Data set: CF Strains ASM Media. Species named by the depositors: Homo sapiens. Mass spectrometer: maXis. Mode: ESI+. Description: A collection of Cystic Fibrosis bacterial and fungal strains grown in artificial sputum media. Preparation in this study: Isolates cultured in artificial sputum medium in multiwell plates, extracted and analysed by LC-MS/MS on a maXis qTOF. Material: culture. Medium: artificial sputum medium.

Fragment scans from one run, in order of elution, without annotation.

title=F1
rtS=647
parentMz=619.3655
# mz	I(rel) [%]
229.7583	23
252.2680	34
264.2674	100
265.9456	24
282.2811	37
353.9479	28
362.3028	27
510.2765	26
540.0047	42
619.3638	65

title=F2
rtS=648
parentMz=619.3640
# mz	I(rel) [%]
149.9502	18
192.1472	19
264.2668	100
265.2786	20
282.2804	36
380.3186	25
539.9995	38
541.0065	34
559.5127	21
619.3661	63

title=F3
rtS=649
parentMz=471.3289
# mz	I(rel) [%]
121.1017	11
165.0975	11
231.1467	10
231.9907	10
303.8286	12
336.8083	12
363.7918	11
413.1286	14
421.2367	12
471.3298	100

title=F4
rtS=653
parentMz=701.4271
# mz	I(rel) [%]
83.0524	11
87.0464	10
184.0717	40
264.2658	19
273.1875	12
439.2034	10
458.1289	10
656.4481	11
682.5500	11
701.4259	100

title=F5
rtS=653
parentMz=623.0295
# mz	I(rel) [%]
83.0922	27
264.2692	68
313.1798	34
349.1064	29
553.3875	100
554.3851	31
604.5975	29
619.3647	28
620.3654	73
623.0344	86

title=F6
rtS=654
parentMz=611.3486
# mz	I(rel) [%]
263.2052	17
312.2894	17
313.1795	100
314.1835	51
315.1910	18
354.2031	16
553.3884	52
554.3975	46
589.3922	14
609.3362	66

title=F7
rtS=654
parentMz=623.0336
# mz	I(rel) [%]
264.2679	54
268.2951	23
282.2794	58
313.1802	51
553.3856	100
604.6015	41
620.3726	25
620.5889	30
621.3679	27
623.0354	62

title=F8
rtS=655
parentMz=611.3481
# mz	I(rel) [%]
265.2889	15
282.2740	21
284.2693	15
311.3351	15
313.1828	100
315.1871	15
395.0016	15
553.3901	48
554.3948	20
609.3414	45

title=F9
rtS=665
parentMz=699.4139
# mz	I(rel) [%]
87.0469	12
181.1254	11
184.0736	16
222.1509	12
257.1375	11
365.0891	12
389.2178	11
580.3434	11
697.6284	10
699.4114	100

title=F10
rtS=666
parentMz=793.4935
# mz	I(rel) [%]
145.0902	17
175.1456	19
184.0748	17
206.1372	22
260.1521	17
311.2883	17
321.2786	17
418.9911	17
637.4583	19
793.4946	100

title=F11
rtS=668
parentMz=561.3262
# mz	I(rel) [%]
251.1491	14
282.2767	37
309.3192	15
310.3119	27
474.3507	17
515.3262	32
559.3856	42
559.4535	19
559.5201	93
561.3228	100

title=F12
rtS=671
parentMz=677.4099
# mz	I(rel) [%]
123.0851	14
189.1666	13
259.1531	13
264.8514	12
280.3010	15
313.2734	13
387.2716	12
673.5217	13
675.5113	33
677.4067	100

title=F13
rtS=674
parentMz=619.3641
# mz	I(rel) [%]
125.0977	26
264.2696	58
282.2771	44
351.9610	31
476.0865	31
516.3130	33
539.9941	41
596.5353	35
617.4813	33
619.3668	100

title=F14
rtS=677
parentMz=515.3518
# mz	I(rel) [%]
96.9225	14
249.8237	15
260.1522	13
283.2738	14
284.8082	15
307.7979	14
359.8212	14
427.7974	17
513.3826	15
515.3555	100

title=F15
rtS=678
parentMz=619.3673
# mz	I(rel) [%]
264.2681	59
283.3006	20
338.3785	20
393.9804	24
475.9875	27
540.0023	59
558.0132	20
573.3577	26
617.3862	20
619.3643	100

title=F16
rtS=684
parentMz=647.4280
# mz	I(rel) [%]
109.1032	14
252.2743	17
264.2681	100
265.2691	27
282.2766	33
292.3001	16
368.3975	14
630.6057	18
645.6859	15
647.4351	28

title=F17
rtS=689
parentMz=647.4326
# mz	I(rel) [%]
111.1183	19
263.2624	13
264.2675	100
265.2731	16
265.3077	13
280.2784	13
282.2807	30
365.3026	15
632.6406	14
647.4276	19

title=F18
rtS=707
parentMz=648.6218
# mz	I(rel) [%]
264.2694	100
265.2702	28
280.2579	11
282.2749	42
587.5499	13
608.4230	73
609.4176	47
632.6307	13
646.6196	12
646.9350	11

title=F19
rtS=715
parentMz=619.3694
# mz	I(rel) [%]
117.0887	29
264.2680	72
265.2639	46
328.8556	29
393.9782	33
494.2179	35
540.0091	71
574.9981	33
589.3581	33
619.3698	100

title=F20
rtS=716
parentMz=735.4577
# mz	I(rel) [%]
101.0679	19
133.9767	16
164.0112	16
184.0747	45
289.1951	17
487.3173	19
591.5462	16
672.5549	16
733.4695	18
735.4507	100

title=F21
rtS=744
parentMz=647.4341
# mz	I(rel) [%]
186.1231	16
200.1202	15
226.9551	16
257.1189	16
262.2473	18
264.2688	100
282.2813	28
630.6163	24
645.5568	17
647.4359	32

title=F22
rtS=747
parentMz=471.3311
# mz	I(rel) [%]
194.2091	11
219.8292	11
254.1193	10
280.8746	7
283.2683	9
343.1392	10
401.1573	10
407.2479	12
469.3336	13
471.3273	100

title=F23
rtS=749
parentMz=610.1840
# mz	I(rel) [%]
221.0854	45
239.0952	35
240.0933	27
285.0110	32
299.0614	52
355.0719	100
357.0675	45
415.0352	27
418.9944	33
419.9955	29

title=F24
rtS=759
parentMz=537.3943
# mz	I(rel) [%]
82.0672	4
252.2691	13
256.2680	5
264.2688	100
265.2713	23
266.2797	3
282.2787	30
283.2801	5
520.4914	4
537.3917	15

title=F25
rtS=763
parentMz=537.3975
# mz	I(rel) [%]
252.2675	3
253.2790	1
264.2698	25
265.2722	5
281.2971	2
282.2799	11
283.2857	2
284.2920	2
369.2038	3
537.3965	100

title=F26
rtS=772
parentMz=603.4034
# mz	I(rel) [%]
139.9899	13
167.1079	16
207.0968	12
264.9669	15
295.1996	12
500.9736	12
537.3901	22
539.4045	16
601.5015	15
603.4030	100

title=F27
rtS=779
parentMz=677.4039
# mz	I(rel) [%]
439.1989	11
495.2638	87
496.2701	20
551.3273	100
552.3291	17
607.3912	91
608.3953	26
663.4528	56
664.4573	12
677.4080	19

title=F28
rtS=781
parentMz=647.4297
# mz	I(rel) [%]
87.0468	10
211.1998	10
243.2912	11
252.2692	22
264.2689	100
265.2712	25
280.2592	10
282.2779	26
292.3013	11
632.6701	10

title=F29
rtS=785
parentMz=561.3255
# mz	I(rel) [%]
123.9379	18
186.8853	14
222.8779	15
457.2923	13
458.3216	13
558.4125	13
559.3885	32
559.5173	21
559.5835	13
561.3248	100

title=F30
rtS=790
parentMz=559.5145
# mz	I(rel) [%]
123.0121	19
216.9217	23
226.9547	56
330.8295	19
353.7980	19
362.9232	21
390.8624	21
422.8937	18
557.3262	19
559.5170	100
